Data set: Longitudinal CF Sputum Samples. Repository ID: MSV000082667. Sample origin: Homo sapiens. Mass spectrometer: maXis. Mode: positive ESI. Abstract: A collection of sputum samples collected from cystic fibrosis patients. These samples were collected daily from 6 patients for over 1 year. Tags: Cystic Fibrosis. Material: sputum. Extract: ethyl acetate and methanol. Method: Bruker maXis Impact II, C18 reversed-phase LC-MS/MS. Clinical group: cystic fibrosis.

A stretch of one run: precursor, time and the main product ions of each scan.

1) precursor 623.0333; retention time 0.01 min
351.9619/0.14
393.9686/0.23
413.9728/0.12
455.9886/0.24
475.9910/0.14
477.9901/0.29
540.0070/1.00
540.9960/0.15
558.0242/0.28
623.0314/0.77

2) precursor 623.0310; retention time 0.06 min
331.9599/0.10
411.9812/0.08
413.9764/0.16
455.9850/0.12
477.9936/0.22
540.0038/0.68
541.0164/0.09
558.0150/0.19
623.0283/1.00

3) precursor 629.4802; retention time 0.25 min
519.3851/0.01
529.9492/0.01
567.9114/0.01
569.4677/0.03
571.8812/0.01
572.9141/0.01
598.4503/0.01
614.4704/0.01
627.9428/0.01
629.4783/1.00

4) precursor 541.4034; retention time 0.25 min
112.9207/0.03
127.1144/0.02
129.1301/0.02
155.1209/0.02
244.1929/0.02
481.3871/0.04
523.4062/0.02
538.4307/0.02
538.9499/0.02
541.4025/1.00

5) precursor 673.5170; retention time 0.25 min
112.9211/0.01
114.9162/0.01
527.8506/0.01
567.9213/0.01
568.4145/0.01
613.5016/0.03
657.9614/0.01
670.5091/0.01
671.5063/0.01
673.5168/1.00

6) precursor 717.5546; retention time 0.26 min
112.9198/0.01
114.9185/0.01
567.9127/0.01
657.5408/0.02
717.5538/1.00

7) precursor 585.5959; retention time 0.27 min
112.9503/0.02
114.9513/0.01
525.5651/0.01
540.0291/0.01
568.0580/0.02
568.5674/0.01
585.5955/1.00

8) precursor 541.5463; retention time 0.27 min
112.9500/0.02
226.1409/0.01
481.5163/0.01
538.5765/0.01
539.0720/0.01
541.5460/1.00

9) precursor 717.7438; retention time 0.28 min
112.9505/0.02
114.9492/0.01
490.5020/0.01
630.6259/0.01
657.7070/0.01
681.6685/0.01
717.7433/1.00

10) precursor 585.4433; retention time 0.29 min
112.9213/0.03
127.1143/0.01
192.0829/0.01
216.0700/0.01
490.3789/0.01
525.4274/0.02
567.9126/0.01
568.4162/0.02
568.9241/0.02
585.4427/1.00

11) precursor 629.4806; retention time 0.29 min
112.9239/0.02
191.1219/0.01
307.0475/0.01
490.3721/0.02
519.3857/0.01
567.9154/0.01
569.4662/0.01
570.4676/0.01
571.8782/0.01
629.4797/1.00

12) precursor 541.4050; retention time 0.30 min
96.9420/0.02
98.9401/0.02
112.9194/0.02
177.1031/0.02
191.1257/0.02
490.3762/0.02
502.3560/0.02
514.8925/0.02
523.9136/0.02
541.4063/1.00

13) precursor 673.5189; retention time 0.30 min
112.9238/0.02
114.9180/0.02
490.3806/0.02
491.3870/0.01
568.4203/0.02
568.9390/0.02
613.5048/0.02
614.5021/0.01
670.5392/0.02
673.5187/1.00

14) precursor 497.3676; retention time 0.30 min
112.9189/0.06
115.1129/0.10
127.1142/0.15
155.1201/0.10
226.1779/0.07
244.1911/0.07
490.3710/0.07
494.3912/0.07
494.9198/0.07
497.3669/1.00

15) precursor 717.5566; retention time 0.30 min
114.9250/0.03
191.1249/0.03
219.1382/0.03
242.0811/0.04
490.3756/0.06
491.3840/0.03
569.4222/0.02
619.4217/0.02
702.0046/0.03
717.5556/1.00

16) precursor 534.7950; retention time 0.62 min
127.0819/0.48
155.0779/1.00
244.1259/0.22
252.1332/0.36
360.7051/0.23
409.2300/0.21
457.7569/0.69
458.2602/0.26
477.2808/0.20
534.7932/0.35

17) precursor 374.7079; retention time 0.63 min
84.0744/0.11
116.0675/0.12
127.0829/0.17
129.0979/0.28
136.0719/0.55
213.1210/1.00
214.1259/0.11
233.1252/0.20
240.1298/0.16
254.1610/0.13

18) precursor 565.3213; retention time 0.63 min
208.1049/0.20
244.1270/0.56
322.1755/0.26
339.2025/0.47
396.2236/1.00
396.7259/0.37
556.3143/0.90
556.8171/0.49
557.3195/0.20
565.3201/0.58

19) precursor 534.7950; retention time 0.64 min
127.0827/0.42
155.0778/1.00
244.1279/0.20
252.1319/0.33
360.7036/0.19
380.2290/0.24
409.2301/0.18
457.7579/0.42
458.2581/0.18
534.7932/0.21

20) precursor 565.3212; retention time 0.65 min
208.1060/0.29
244.1277/0.75
322.1771/0.29
339.2009/0.51
347.6978/0.35
396.2229/1.00
396.7221/0.61
556.3160/0.99
556.8182/0.76
565.3206/0.63

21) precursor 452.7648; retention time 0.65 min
129.0990/0.31
183.1465/0.51
186.1205/0.38
211.1423/0.42
244.1263/0.72
299.1686/0.34
347.6958/0.52
354.2133/0.54
396.2247/0.60
451.2638/1.00

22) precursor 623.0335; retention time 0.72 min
290.9230/0.13
393.9721/0.09
415.9824/0.10
455.9836/0.16
475.9961/0.23
477.9917/0.39
540.0029/0.75
541.0118/0.15
558.0209/0.18
623.0333/1.00

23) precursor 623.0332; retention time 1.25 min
351.9607/0.10
393.9673/0.17
415.9710/0.18
455.9874/0.10
475.9960/0.17
477.9882/0.35
540.0056/0.75
541.0094/0.15
558.0154/0.26
623.0334/1.00

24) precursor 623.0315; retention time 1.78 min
351.9679/0.14
393.9726/0.27
413.9719/0.13
455.9908/0.18
475.9902/0.14
477.9874/0.48
540.0098/0.79
541.0082/0.13
558.0160/0.26
623.0305/1.00

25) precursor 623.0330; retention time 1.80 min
290.9244/0.14
331.9539/0.12
393.9740/0.35
415.9720/0.15
455.9948/0.18
475.9880/0.17
477.9901/0.28
540.0061/1.00
558.0191/0.17
623.0336/0.81

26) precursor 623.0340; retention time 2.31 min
291.9337/0.14
349.9663/0.14
393.9697/0.17
455.9860/0.34
475.9902/0.20
477.9931/0.33
540.0031/0.86
541.0156/0.15
558.0194/0.48
623.0364/1.00

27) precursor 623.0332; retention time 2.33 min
393.9659/0.21
413.9776/0.17
415.9668/0.12
455.9893/0.14
475.9904/0.13
477.9873/0.37
540.0057/0.61
542.0190/0.14
558.0128/0.35
623.0334/1.00

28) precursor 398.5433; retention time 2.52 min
115.0813/0.20
127.0831/1.00
155.0775/0.72
156.0727/0.22
195.1097/0.31
226.1124/0.25
252.1291/0.25
253.1316/0.33
306.1619/0.25
374.6943/0.74

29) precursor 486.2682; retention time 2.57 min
126.0517/0.24
127.0815/0.82
155.0785/1.00
252.1322/0.38
283.1755/0.22
312.1808/0.26
380.2290/0.69
409.2344/0.64
409.7295/0.24
477.2819/0.42

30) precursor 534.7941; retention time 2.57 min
126.0526/0.18
127.0826/0.47
155.0781/1.00
244.1238/0.33
252.1328/0.35
321.1982/0.18
360.7060/0.42
457.7561/0.88
458.2548/0.60
534.7940/0.49

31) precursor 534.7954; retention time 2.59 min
127.0830/0.53
155.0784/1.00
244.1273/0.23
252.1328/0.50
360.7027/0.31
380.2294/0.23
409.2317/0.25
409.7310/0.20
457.7584/0.70
534.7975/0.26

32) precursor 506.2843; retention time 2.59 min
126.0515/0.69
167.1145/0.28
195.1126/0.42
244.1301/0.56
361.2054/0.29
380.2313/0.29
409.2340/0.64
457.7585/0.85
477.2831/0.35
506.2873/1.00

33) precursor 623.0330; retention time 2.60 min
126.0510/0.09
393.9688/0.09
413.9738/0.16
415.9744/0.17
455.9824/0.15
477.9943/0.29
540.0062/0.61
554.2693/0.09
558.0175/0.17
623.0290/1.00

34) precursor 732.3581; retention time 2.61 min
390.2040/0.05
398.8777/0.04
463.2066/0.09
487.2549/0.12
491.1844/0.05
508.2564/0.05
671.7516/0.04
672.0261/0.05
722.8807/0.04
732.3570/1.00

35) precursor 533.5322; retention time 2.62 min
127.0835/0.47
155.0793/1.00
226.1219/0.11
244.1262/0.31
252.1339/0.34
349.1915/0.17
360.7025/0.18
409.2291/0.20
457.7571/0.56
458.2577/0.45

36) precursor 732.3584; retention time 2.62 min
195.0018/0.06
404.4820/0.07
487.2596/0.09
491.2002/0.07
498.9966/0.06
659.6313/0.06
686.3825/0.06
694.3619/0.07
698.2929/0.06
732.3581/1.00

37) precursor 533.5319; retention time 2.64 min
115.0876/0.21
127.0831/1.00
155.0787/0.98
167.1180/0.18
252.1332/0.27
349.1854/0.26
360.7081/0.31
457.7572/0.55
458.2577/0.22
526.2900/0.18

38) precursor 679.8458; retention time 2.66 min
244.1255/0.05
245.1065/0.15
487.7655/0.09
488.2795/0.10
495.1569/0.05
534.5016/0.05
569.9475/0.05
589.7913/0.05
643.0691/0.06
679.8475/1.00

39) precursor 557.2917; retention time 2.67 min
238.1210/0.24
244.1227/0.48
266.1112/1.00
335.1673/0.39
411.2308/0.18
424.7297/0.20
473.2583/0.50
508.2892/0.27
554.8049/0.17
557.2993/0.18

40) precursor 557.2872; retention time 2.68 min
226.1139/0.17
244.1295/0.46
266.1114/1.00
267.1166/0.23
335.1696/0.24
363.1666/0.28
424.7326/0.56
425.2383/0.25
473.2577/0.24
508.2964/0.34

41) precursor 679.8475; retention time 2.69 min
127.0789/0.15
155.0782/0.10
157.0934/0.16
244.1255/0.16
246.1106/0.13
407.7284/0.09
487.2562/0.09
526.2918/0.09
610.1896/0.09
679.8468/1.00

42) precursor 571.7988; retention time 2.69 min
167.1210/0.06
214.0875/0.05
245.1117/0.48
266.1116/0.12
335.1733/0.06
409.1787/0.07
498.2668/0.07
522.2250/0.07
569.3204/0.06
571.8005/1.00

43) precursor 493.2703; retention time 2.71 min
127.0824/1.00
155.0765/0.51
195.1101/0.45
400.1632/0.23
424.7325/0.24
441.9117/0.27
445.9162/0.22
456.2532/0.21
459.7479/0.28
469.5500/0.20

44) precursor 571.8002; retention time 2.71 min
102.0543/0.10
244.1283/0.15
245.1126/0.91
260.2098/0.09
266.1212/0.14
356.6934/0.09
366.2277/0.09
459.6620/0.10
569.2944/0.18
571.8015/1.00

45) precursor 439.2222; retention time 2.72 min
110.0676/0.45
143.1170/0.31
171.1056/0.25
215.1351/0.42
352.1911/0.15
354.1714/0.29
354.6739/0.50
356.1428/0.30
396.1488/0.16
437.2344/1.00

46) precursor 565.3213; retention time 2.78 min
226.1168/0.23
244.1267/0.77
322.1715/0.37
339.1995/0.32
347.6972/0.35
396.2225/1.00
548.3257/0.39
556.3156/0.70
556.8178/0.85
565.3205/0.53

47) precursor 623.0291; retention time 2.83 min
110.0673/0.20
290.9200/0.20
455.9814/0.36
475.9871/0.27
477.9926/0.29
527.2913/0.19
540.0018/1.00
541.0095/0.19
558.0166/0.25
623.0322/0.82

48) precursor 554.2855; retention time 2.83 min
175.1119/0.09
213.1182/0.11
227.1731/0.11
246.1452/0.09
354.1690/0.09
482.8074/0.09
503.7281/0.09
508.2539/0.19
512.2994/0.09
554.2900/1.00

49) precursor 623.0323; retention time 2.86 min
101.0658/0.16
125.9878/0.15
331.9504/0.15
393.9686/0.18
475.9863/0.26
477.9897/0.40
540.0112/0.97
550.8466/0.15
558.0167/0.23
623.0292/1.00

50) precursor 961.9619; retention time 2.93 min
203.1070/0.08
567.7579/0.08
721.3551/0.07
798.3171/0.11
798.9587/0.07
876.6986/0.08
885.9302/0.10
894.5103/0.08
941.5171/0.09
961.9574/1.00

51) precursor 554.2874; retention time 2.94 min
171.1130/0.05
213.1233/0.19
230.1147/0.05
279.1308/0.05
281.1462/0.04
448.2238/0.06
449.7276/0.05
505.7567/0.05
506.2794/0.05
554.2868/1.00

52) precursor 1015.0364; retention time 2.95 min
572.2256/0.12
612.2261/0.14
630.0407/0.09
712.4755/0.13
788.5168/0.09
829.6867/0.12
893.9635/0.10
922.0740/0.09
1005.3390/0.09
1015.0367/1.00

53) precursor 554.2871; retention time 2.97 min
136.0711/0.08
166.0818/0.05
173.1254/0.06
213.1230/0.16
214.1266/0.06
229.1502/0.11
279.1358/0.07
386.1582/0.05
396.2173/0.08
554.2885/1.00

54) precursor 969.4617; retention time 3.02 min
274.0982/0.10
640.5192/0.10
670.9213/0.09
746.3813/0.08
749.4017/0.10
872.2119/0.09
879.7012/0.12
962.0894/0.10
967.3340/0.10
969.4569/1.00

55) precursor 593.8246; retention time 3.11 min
102.0494/0.37
229.1162/0.83
230.1175/0.30
258.1054/0.31
370.2450/0.35
397.7277/0.33
483.3297/0.31
535.2837/0.64
535.7773/0.36
593.8231/1.00

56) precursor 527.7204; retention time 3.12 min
136.0691/0.04
173.1307/0.04
201.0968/0.03
215.1361/0.06
251.1250/0.05
263.1380/0.03
277.1193/0.04
285.1317/0.03
300.1300/0.04
525.2869/1.00

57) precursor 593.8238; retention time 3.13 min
118.0815/0.24
229.1156/1.00
230.1154/0.20
247.1295/0.20
406.7352/0.15
470.7584/0.22
483.3272/0.29
535.2807/0.20
535.7941/0.17
593.8231/0.39

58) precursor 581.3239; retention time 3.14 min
110.0662/0.20
120.0753/0.18
203.0954/0.20
215.1324/0.29
279.1321/1.00
280.1386/0.18
309.6860/0.28
358.2132/0.34
358.7151/0.20
581.3254/0.20

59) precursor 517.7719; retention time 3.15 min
102.0517/0.25
120.0765/0.21
129.0973/0.22
133.0801/1.00
173.0901/0.58
177.1075/0.35
201.0835/0.82
283.1731/0.19
503.3062/0.81
504.3116/0.20

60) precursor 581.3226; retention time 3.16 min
203.1024/0.14
279.1305/1.00
280.1349/0.19
309.6876/0.27
310.1904/0.13
327.2107/0.14
358.2257/0.15
363.2018/0.13
442.2603/0.13
581.3186/0.23

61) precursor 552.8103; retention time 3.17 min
116.0671/0.10
231.0993/0.10
233.1577/0.10
270.1943/0.12
279.1317/1.00
279.1625/0.10
280.1351/0.28
281.1764/0.33
329.7003/0.14
378.2242/0.13

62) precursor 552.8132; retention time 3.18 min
157.1041/0.08
184.1213/0.07
215.1331/0.07
270.1924/0.09
279.1309/1.00
280.1336/0.17
281.1784/0.19
318.1451/0.06
329.7003/0.15
552.8101/0.06

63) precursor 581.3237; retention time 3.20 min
261.1602/0.11
279.1315/1.00
280.1379/0.12
309.6886/0.24
310.1932/0.09
327.2094/0.07
358.2133/0.18
407.2416/0.06
442.2631/0.07
581.3195/0.10

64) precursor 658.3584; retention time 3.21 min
215.1370/0.13
279.1294/0.34
280.1377/0.21
387.2304/0.13
394.2039/0.22
459.2454/0.12
481.2912/0.13
519.3010/0.31
656.3352/0.21
658.3630/1.00

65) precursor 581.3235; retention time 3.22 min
261.1618/0.13
279.1322/1.00
280.1382/0.13
309.6880/0.22
310.1897/0.11
358.2137/0.21
358.7138/0.07
406.7395/0.12
442.2574/0.08
581.3183/0.09

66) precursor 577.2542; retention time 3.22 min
166.0813/0.39
185.1633/0.46
187.1395/0.29
213.1578/0.27
231.1103/0.31
276.1358/0.42
277.1159/0.59
279.1333/1.00
309.6908/0.50
432.1350/0.35

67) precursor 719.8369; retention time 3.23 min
216.1313/0.17
415.2538/0.25
559.3078/0.12
595.7502/0.32
638.3111/0.17
647.3073/0.12
652.2880/0.24
717.3803/0.23
717.8414/0.14
719.8364/1.00

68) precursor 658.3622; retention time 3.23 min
279.1310/0.98
338.1975/0.32
387.2335/0.22
394.2051/0.24
435.2532/0.15
481.2759/0.19
519.2983/0.20
519.7916/0.24
656.3374/0.18
658.3656/1.00

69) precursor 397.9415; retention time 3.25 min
102.0486/0.20
110.0664/1.00
113.0635/0.16
120.0756/0.53
129.0962/0.32
136.0740/0.23
225.0930/0.24
235.1106/0.22
294.1705/0.21
395.2006/0.21

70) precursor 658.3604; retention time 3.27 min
279.1320/0.74
280.1371/0.15
338.2000/0.12
386.7265/0.23
387.2303/0.12
435.2534/0.20
481.2875/0.15
519.2979/0.15
656.3389/0.15
658.3582/1.00

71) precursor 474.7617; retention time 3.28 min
84.0761/0.18
195.1107/0.17
197.1013/0.14
230.0698/0.11
266.1531/0.14
279.1314/1.00
280.1343/0.16
363.2032/0.26
460.2545/0.54
461.2606/0.11

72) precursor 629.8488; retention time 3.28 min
279.1323/1.00
280.1362/0.23
309.6870/0.33
358.2132/0.33
407.2291/0.21
424.2642/0.25
490.7833/0.27
491.2860/0.23
544.2733/0.21
629.8495/0.76

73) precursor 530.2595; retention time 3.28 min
110.0654/0.75
136.0725/0.64
187.1432/0.66
215.1334/0.55
228.1307/0.72
229.1166/0.81
263.1439/0.78
341.2148/0.62
527.2823/1.00
528.7488/0.59

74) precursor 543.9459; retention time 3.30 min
86.0919/0.37
177.1091/0.46
183.1448/0.32
188.0681/1.00
205.0967/0.44
272.1349/0.39
405.8717/0.52
406.2100/0.33
541.2623/0.99
543.9496/0.35

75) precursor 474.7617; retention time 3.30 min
86.0920/0.20
120.0731/0.19
136.0716/0.18
195.1076/0.32
211.1476/0.20
231.0935/0.19
279.1333/1.00
363.2013/0.28
405.2563/0.22
460.2554/0.64

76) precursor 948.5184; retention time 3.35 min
405.2560/0.10
670.4142/0.11
738.3851/0.49
739.3835/0.25
764.7591/0.11
835.4447/0.20
836.4133/0.11
890.6535/0.10
943.9789/0.11
948.5115/1.00

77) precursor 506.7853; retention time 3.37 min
136.0702/0.14
186.1209/1.00
187.1383/0.16
201.1190/0.13
214.1157/0.39
215.1364/0.67
241.0811/0.13
344.1844/0.11
456.2769/0.12
472.2433/0.12

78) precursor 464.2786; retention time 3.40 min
86.0901/0.20
110.0660/0.39
129.0990/0.40
173.1311/0.13
185.1214/0.29
187.1047/1.00
187.1382/0.18
188.1082/0.29
268.1291/0.14
324.1767/0.13

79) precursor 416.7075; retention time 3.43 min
110.0637/0.46
120.0774/0.72
140.0764/0.56
212.1071/0.50
235.1149/0.51
263.1387/0.73
277.1363/1.00
294.1659/0.73
406.1802/0.74
416.7046/0.83

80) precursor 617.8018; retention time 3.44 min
183.1450/0.18
215.1335/0.18
244.1221/0.18
294.1634/0.23
388.6939/0.41
437.2169/0.20
595.7976/0.41
614.3430/1.00
615.3401/0.43
617.7961/0.40

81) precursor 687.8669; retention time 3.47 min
229.1519/0.04
452.1917/0.04
457.2632/0.05
485.2307/0.07
591.6383/0.04
684.7777/0.05
684.8309/0.04
685.3659/0.06
686.2885/0.10
687.8716/1.00

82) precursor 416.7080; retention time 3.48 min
110.0656/0.46
120.0757/0.64
198.1068/0.75
212.1047/0.34
263.1371/1.00
277.1364/0.58
286.1424/0.44
294.1647/0.45
395.2116/0.53
416.7068/0.72

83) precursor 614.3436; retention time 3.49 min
129.0977/0.31
185.0893/0.13
201.1194/0.13
215.1349/0.12
354.1646/0.12
384.6831/0.11
387.2138/0.11
404.1915/0.11
453.2773/0.11
614.3418/1.00

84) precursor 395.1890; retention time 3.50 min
110.0656/0.78
120.0764/0.25
166.0565/0.30
201.1225/0.24
225.0954/1.00
234.1201/0.15
235.1160/0.85
267.1055/0.20
372.1621/0.63
384.1942/0.24

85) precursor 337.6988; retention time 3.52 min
89.0555/0.27
129.1006/0.32
133.0871/0.53
159.0880/0.29
177.1093/0.37
207.0519/0.50
277.0893/0.47
303.1404/0.39
306.1606/0.28
315.1531/1.00

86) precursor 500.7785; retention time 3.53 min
159.0876/0.49
173.1258/0.75
174.1298/0.15
201.1194/0.22
215.1357/1.00
229.1520/0.24
298.1548/0.14
302.1722/0.17
315.1819/0.18
486.2562/0.19

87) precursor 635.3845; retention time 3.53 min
89.0539/0.25
133.0815/1.00
134.0849/0.19
136.0712/0.19
159.0890/0.13
177.1080/0.20
185.1644/0.14
235.1266/0.14
265.1578/0.14
279.1308/0.20

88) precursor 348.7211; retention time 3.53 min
114.0318/0.21
120.0748/0.14
129.1021/0.12
158.0870/0.15
160.0404/1.00
161.0488/0.11
166.0806/0.14
221.1322/0.09
223.1548/0.10
255.1412/0.13

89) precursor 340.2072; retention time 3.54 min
102.0459/0.39
133.0805/0.87
177.1101/0.95
201.1196/0.43
207.0522/0.40
261.1232/0.39
273.1372/0.47
292.0173/0.40
337.6706/0.62
338.1724/1.00

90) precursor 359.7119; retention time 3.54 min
120.0772/0.52
131.0681/0.46
133.0842/1.00
134.0857/0.54
173.1238/0.65
202.1105/0.44
218.0947/0.43
237.1307/0.54
254.1561/0.39
337.1684/0.46

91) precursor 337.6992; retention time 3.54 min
133.0819/1.00
143.1124/0.48
145.0122/0.47
177.1073/0.46
205.0918/0.48
218.1026/0.60
249.1220/0.51
251.0786/0.56
299.2275/0.65
315.1587/0.54

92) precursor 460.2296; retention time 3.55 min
84.0771/0.51
118.0817/0.53
120.0769/0.37
129.0998/0.34
130.0597/0.66
159.0886/1.00
187.1040/0.64
233.1111/0.58
242.1860/0.45
330.1759/0.35

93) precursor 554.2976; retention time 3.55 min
120.0793/0.49
187.0684/0.96
219.1460/0.40
258.1072/0.42
279.1311/1.00
292.1629/0.62
376.1859/0.55
389.2177/0.76
473.2359/0.45
486.2702/0.44

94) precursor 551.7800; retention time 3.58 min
120.0768/0.45
141.0596/0.41
195.1106/0.36
219.1443/0.37
279.1309/1.00
292.1633/0.36
376.1862/0.65
389.2172/0.57
431.2299/0.39
486.2694/0.46

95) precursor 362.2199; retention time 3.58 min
89.0526/0.39
120.0719/0.53
129.1002/0.36
133.0786/0.93
163.0707/0.37
177.1075/0.74
226.1138/0.47
358.1990/0.34
359.6815/1.00
360.1810/0.37

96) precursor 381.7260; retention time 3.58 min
121.0788/0.58
129.0958/1.00
133.0819/0.88
178.1124/0.47
197.1234/0.47
215.1326/0.53
259.1691/0.47
283.1722/0.56
359.1909/0.81
359.6814/0.63

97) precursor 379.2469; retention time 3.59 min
89.0612/0.31
120.0827/0.40
133.0806/1.00
159.0869/0.39
174.0762/0.27
177.1089/0.58
201.1229/0.41
281.1628/0.30
359.1840/0.30
359.6786/0.47

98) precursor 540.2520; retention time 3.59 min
120.0760/0.32
136.0765/0.21
183.1422/0.27
188.0688/1.00
205.0948/0.71
263.1373/0.20
358.6518/0.20
381.1693/0.25
415.2329/0.23
423.1467/0.19

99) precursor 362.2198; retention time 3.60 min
89.0551/0.81
105.0296/0.41
133.0811/1.00
137.0783/0.30
177.1091/0.68
178.1083/0.29
251.1980/0.27
311.0878/0.32
311.1641/0.32
360.1833/0.38

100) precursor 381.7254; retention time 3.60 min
93.0637/0.25
110.0675/0.25
112.0854/0.25
120.0758/0.40
129.0981/0.33
133.0812/1.00
177.1095/0.38
201.1202/0.26
218.0922/0.28
359.1820/0.42

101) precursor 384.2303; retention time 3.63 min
112.1059/0.27
120.0760/0.77
124.0773/0.29
133.0841/1.00
176.1204/0.40
183.1466/0.28
323.1697/0.28
343.6930/0.28
381.1893/0.45
382.2018/0.36

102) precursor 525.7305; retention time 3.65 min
120.0761/0.31
129.0979/0.49
130.0617/0.58
159.0873/0.51
256.1051/0.42
260.1951/0.67
273.1332/1.00
301.1307/0.30
508.7011/0.29
525.7322/0.47

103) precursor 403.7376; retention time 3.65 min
89.0548/0.63
120.0758/0.41
129.0997/0.24
133.0809/1.00
136.0755/0.18
144.0704/0.31
166.0974/0.20
177.1092/0.39
221.1333/0.24
368.6660/0.22

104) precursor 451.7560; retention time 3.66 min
120.0785/0.12
129.1020/0.15
159.0868/0.11
173.1266/1.00
201.1209/0.18
254.1563/0.28
351.6971/0.15
384.2021/0.19
385.2144/0.11
401.2271/0.20

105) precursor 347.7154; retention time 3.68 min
86.0915/0.35
110.0677/0.73
201.1168/0.27
206.1279/0.32
223.1541/0.26
242.1460/0.21
251.1480/1.00
258.1527/0.25
302.1610/0.36
344.1689/0.39

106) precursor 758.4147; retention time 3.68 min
187.1044/1.00
188.1059/0.22
288.1577/0.30
528.3337/0.11
558.8001/0.12
614.8430/0.19
615.3375/0.12
665.3699/0.33
665.8762/0.15
758.4099/0.33

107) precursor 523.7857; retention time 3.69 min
116.0651/0.50
120.0763/1.00
143.1143/0.42
171.1081/0.37
226.1147/0.34
318.1831/0.21
420.2188/0.32
438.2339/0.43
439.2346/0.24
517.2762/0.29

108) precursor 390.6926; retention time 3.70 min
133.0809/0.23
228.1279/0.17
281.1385/0.23
324.1736/1.00
324.6774/0.33
333.1773/0.35
347.1784/0.59
382.1781/0.20
383.1917/0.17
390.6905/0.89

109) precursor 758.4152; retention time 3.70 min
187.1046/1.00
188.1080/0.10
213.1607/0.07
288.1546/0.15
558.3107/0.08
614.8432/0.08
665.3622/0.15
665.8640/0.11
749.4185/0.06
758.4114/0.13

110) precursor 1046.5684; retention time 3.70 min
535.2818/0.11
609.3383/0.07
632.3415/0.09
633.3455/0.04
729.3942/0.58
730.3995/0.19
731.3987/0.05
742.4443/0.05
876.4511/0.08
1046.5635/1.00

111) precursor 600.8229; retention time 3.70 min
116.0669/0.50
297.1897/0.63
323.1703/0.53
333.6850/1.00
359.1701/0.39
382.2085/0.52
430.7326/0.51
444.2555/0.73
472.2524/0.81
535.2981/0.43

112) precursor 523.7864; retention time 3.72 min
116.0661/0.46
120.0756/1.00
143.1142/0.25
171.1104/0.27
226.1154/0.27
318.1782/0.31
323.1685/0.20
420.2228/0.31
438.2330/0.64
517.2709/0.40

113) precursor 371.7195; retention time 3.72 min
106.0450/0.10
142.0828/0.13
183.1467/0.88
184.1514/0.11
187.1038/0.66
211.1400/1.00
212.1429/0.12
215.1005/0.25
310.2108/0.29
312.1527/0.28

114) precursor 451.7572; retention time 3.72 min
86.0913/0.10
173.1249/1.00
185.0994/0.08
201.1198/0.15
237.1315/0.11
254.1603/0.28
302.1693/0.12
351.6977/0.13
401.2248/0.11
450.2378/0.13

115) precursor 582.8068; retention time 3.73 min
177.1004/0.50
205.0945/0.92
215.1362/0.41
258.1449/0.39
279.1325/1.00
292.1635/0.89
304.1618/0.31
376.1817/0.77
473.2373/0.58
570.2919/0.48

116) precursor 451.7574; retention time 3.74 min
86.0909/0.11
173.1249/1.00
174.1279/0.11
185.0985/0.07
201.1205/0.12
237.1329/0.18
254.1588/0.28
351.6981/0.11
384.2034/0.08
401.2314/0.18

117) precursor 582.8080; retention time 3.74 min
205.0943/1.00
215.1358/0.58
279.1342/0.66
292.1640/0.44
304.1641/0.59
376.1834/0.66
389.2157/0.35
431.2265/0.37
473.2408/0.55
570.2912/0.56

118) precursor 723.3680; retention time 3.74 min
185.1623/1.00
213.1574/0.87
229.1518/0.22
258.1102/0.13
272.1685/0.35
583.3037/0.13
717.0333/0.19
717.3625/0.21
721.8672/0.22
723.3657/0.85
